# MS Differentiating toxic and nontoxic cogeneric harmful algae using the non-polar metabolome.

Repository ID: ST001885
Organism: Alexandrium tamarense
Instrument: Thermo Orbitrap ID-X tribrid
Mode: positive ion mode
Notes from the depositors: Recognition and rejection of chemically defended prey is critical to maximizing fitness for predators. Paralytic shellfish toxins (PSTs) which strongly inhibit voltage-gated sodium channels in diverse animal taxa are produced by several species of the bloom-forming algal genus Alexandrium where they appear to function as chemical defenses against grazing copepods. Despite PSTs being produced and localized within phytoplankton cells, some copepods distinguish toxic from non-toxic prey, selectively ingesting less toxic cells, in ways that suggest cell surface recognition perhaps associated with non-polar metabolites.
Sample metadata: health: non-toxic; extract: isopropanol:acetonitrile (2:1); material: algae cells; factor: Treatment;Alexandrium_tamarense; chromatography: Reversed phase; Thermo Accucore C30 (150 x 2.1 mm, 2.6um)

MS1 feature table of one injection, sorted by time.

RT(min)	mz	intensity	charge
7.81	748.611	3.4e5	-
7.81	834.755	3.2e5	-
7.81	1572.429	2.3e6	-
7.82	847.679	1.5e6	1
7.82	537.441	7.6e5	1
7.82	301.141	3.5e5	-
7.82	1581.028	3.2e5	1
7.83	413.266	9.8e5	1
7.83	1025.757	6.9e5	1
7.83	1046.817	4.2e5	1
7.83	1090.880	3.4e5	1
7.84	1487.200	1.1e6	1
7.84	856.739	6.7e5	1
7.84	1461.184	5.5e5	1
7.84	1836.239	3.6e5	1
7.84	1607.043	3.5e5	1
7.84	1560.146	3.3e5	-
7.85	1586.161	1.9e6	1
7.85	925.726	1.1e6	1
7.85	991.852	5.9e5	1
7.85	948.802	3.3e5	1
7.85	932.770	3.0e5	-
7.86	1148.864	1.5e6	1
7.86	922.777	1.5e6	1
7.86	975.741	1.2e6	1
7.86	906.755	1.2e6	1
7.86	830.724	6.6e5	-
7.86	1040.864	6.0e5	1
7.86	885.673	4.2e5	-
7.86	886.677	3.9e5	-
7.86	951.800	3.6e5	-
7.86	1005.868	3.4e5	-
7.86	1642.247	3.1e5	1
7.87	849.694	2.4e6	1
7.87	684.650	7.8e5	1
7.88	839.653	7.9e5	1
7.88	1072.833	7.4e5	1
7.88	754.729	5.4e5	1
7.88	1054.880	4.6e5	-
7.89	1659.082	1.6e6	1
7.90	928.833	2.6e6	1
7.90	1645.427	1.8e6	1
7.90	1650.383	8.1e5	1
7.90	891.666	7.2e5	1
7.90	1136.885	6.1e5	1
7.90	876.765	4.2e5	1
7.90	1161.888	3.7e5	-
7.90	901.805	3.2e5	-
7.91	1695.444	2.8e6	1
7.91	1624.368	2.5e6	1
7.91	874.786	2.2e6	1
7.91	860.771	1.3e6	1
7.91	922.786	1.3e6	-
7.91	545.457	6.2e5	-
7.91	859.750	6.0e5	-
7.91	1113.888	4.6e5	-
7.91	898.768	4.4e5	-
7.91	833.742	3.8e5	-
7.92	1719.444	2.5e6	1
7.92	1674.384	2.5e6	1
7.92	392.288	1.2e6	-
7.92	1700.398	9.9e5	1
7.92	173.448	9.7e5	-
7.92	1693.429	8.0e5	1
7.92	573.488	7.4e5	1
7.92	1750.415	6.3e5	1
7.92	911.790	4.4e5	-
7.92	801.697	3.7e5	1
7.92	883.758	3.2e5	-
7.92	1745.460	1.3e6	1
7.92	924.802	9.8e5	-
7.92	523.472	8.4e5	-
7.92	1643.413	7.2e5	1
7.92	1512.462	3.7e5	1
7.92	927.784	3.2e5	-
7.92	247.167	3.1e5	-
7.93	897.774	3.1e6	1
7.93	536.438	2.5e6	-
7.93	899.710	2.4e6	1
7.93	912.802	2.0e6	1
7.93	926.817	1.0e6	-
7.93	927.821	1.0e6	-
7.93	925.805	9.7e5	-
7.93	889.668	9.1e5	1
7.93	1724.400	8.6e5	1
7.93	1514.461	7.8e5	1
7.93	941.682	7.1e5	1
7.93	1475.200	5.6e5	1
7.93	1112.885	4.6e5	-
7.93	780.708	4.4e5	-
7.93	754.692	4.2e5	1
7.93	1486.109	4.1e5	1
7.94	537.446	2.3e6	1
7.94	1501.216	1.8e6	1
7.94	910.786	7.6e5	-
7.94	1613.043	3.1e5	-
7.95	1646.447	2.7e6	-
7.95	1722.461	1.7e6	1
7.95	1673.449	8.1e5	1
7.95	581.435	6.9e5	1
